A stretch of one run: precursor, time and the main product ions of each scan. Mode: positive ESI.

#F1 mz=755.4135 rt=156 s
(184.1083, 129) (212.1068, 999) (229.1579, 675) (243.1319, 90) (244.1287, 160) (245.1276, 118) (301.1442, 118) (309.1592, 107) (316.1537, 94) (325.1894, 125)
(344.1828, 280) (354.1762, 107) (398.1949, 98) (413.2126, 100) (440.2464, 616) (441.2477, 107) (585.7827, 88) (588.2863, 118)

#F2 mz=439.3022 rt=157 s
(70.0652, 111) (85.0809, 47) (86.0959, 126) (98.0578, 71) (116.0739, 118) (183.1507, 999) (184.1509, 156) (202.1087, 71) (211.1457, 804) (212.1496, 90)
(229.1577, 363) (230.1539, 48) (245.1508, 44) (255.1709, 52) (324.2271, 56) (326.2087, 383) (327.2063, 77) (374.2356, 43)

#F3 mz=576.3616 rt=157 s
(110.0724, 202) (116.0737, 127) (166.0646, 75) (178.1356, 209) (183.1508, 451) (184.1549, 81) (206.1275, 90) (211.1447, 841) (212.1493, 114) (223.1572, 999)
(224.1614, 144) (229.1560, 134) (251.1518, 635) (252.1569, 95) (326.2113, 305) (327.2153, 84) (439.2985, 72) (461.2725, 72)

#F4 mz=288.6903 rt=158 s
(70.0656, 209) (81.0441, 36) (83.0624, 34) (86.0945, 52) (93.0454, 51) (95.0625, 64) (110.0728, 999) (116.0722, 155) (150.0672, 35) (178.1363, 577)
(179.1378, 76) (181.1098, 43) (202.1090, 39) (206.1331, 103) (223.1572, 621) (224.1597, 72) (234.1310, 47) (251.1547, 140)

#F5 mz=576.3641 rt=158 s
(110.0726, 208) (116.0747, 111) (178.1359, 317) (183.1526, 481) (184.1582, 121) (211.1471, 968) (212.1498, 116) (223.1582, 983) (224.1625, 148) (229.1547, 290)
(251.1540, 999) (252.1570, 174) (324.2368, 85) (326.2114, 348) (327.2178, 66) (461.2918, 165) (462.2848, 82) (576.3564, 53)

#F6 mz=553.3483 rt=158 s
(70.0656, 40) (86.0952, 44) (141.1048, 26) (155.1179, 53) (183.1460, 55) (200.1407, 255) (202.1452, 30) (228.1363, 85) (229.1566, 771) (230.1540, 61)
(231.1514, 37) (262.1209, 23) (325.1922, 56) (326.2117, 999) (327.2123, 198) (389.2202, 26) (433.5154, 23) (437.7324, 40)

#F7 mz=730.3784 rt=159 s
(70.0653, 60) (129.1045, 46) (130.0872, 32) (147.1111, 69) (167.0859, 28) (217.1368, 212) (226.1582, 107) (227.1492, 32) (244.1686, 999) (245.1645, 105)
(257.0982, 27) (340.1362, 142) (342.1321, 26) (391.2336, 49) (459.2109, 62) (487.1986, 35) (488.2871, 129) (489.2863, 28)

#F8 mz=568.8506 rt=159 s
(86.1011, 80) (94.0725, 75) (110.0751, 88) (115.0861, 87) (129.1096, 88) (186.1287, 206) (213.0913, 288) (226.1198, 345) (227.1299, 90) (230.1145, 999)
(231.1147, 195) (242.1574, 87) (243.1391, 188) (244.1371, 107) (325.1939, 82) (339.2011, 211) (422.2495, 77) (468.2443, 233)

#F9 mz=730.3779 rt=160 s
(70.0652, 149) (129.1023, 110) (130.0872, 36) (147.1150, 112) (167.0818, 43) (217.1364, 344) (218.1478, 37) (226.1569, 168) (227.1482, 30) (244.1684, 999)
(245.1651, 111) (257.0956, 38) (340.1353, 199) (391.2390, 38) (459.2158, 36) (487.1988, 28) (488.2860, 179) (489.2873, 31)

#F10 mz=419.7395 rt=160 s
(70.0642, 189) (86.0953, 242) (127.0892, 232) (155.0822, 999) (183.1473, 433) (213.0917, 158) (217.1375, 441) (218.1469, 212) (230.1172, 752) (240.1731, 158)
(245.1318, 390) (246.1417, 186) (251.1547, 191) (252.1453, 242) (285.2040, 148) (337.2295, 484) (342.1819, 237) (399.2094, 232)

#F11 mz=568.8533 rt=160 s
(70.0665, 62) (129.1018, 51) (183.1547, 53) (197.1279, 49) (198.1263, 91) (213.0890, 115) (226.1202, 452) (229.1610, 46) (230.1155, 999) (231.1183, 120)
(242.1556, 43) (243.1414, 49) (337.1526, 45) (339.2031, 180) (340.2098, 43) (440.2487, 61) (468.2475, 251) (469.2481, 52)

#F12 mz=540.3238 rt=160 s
(86.0967, 76) (126.0604, 84) (155.1218, 139) (170.1390, 57) (183.1442, 134) (184.1050, 49) (195.1158, 66) (200.1395, 622) (201.1373, 68) (211.1430, 59)
(215.1423, 999) (216.1479, 70) (230.1135, 62) (308.2017, 138) (312.1938, 74) (345.2084, 67) (381.2613, 52) (409.2408, 119)

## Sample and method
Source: Pseudomonas aeruginosa
Acquired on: microTOF LC
Run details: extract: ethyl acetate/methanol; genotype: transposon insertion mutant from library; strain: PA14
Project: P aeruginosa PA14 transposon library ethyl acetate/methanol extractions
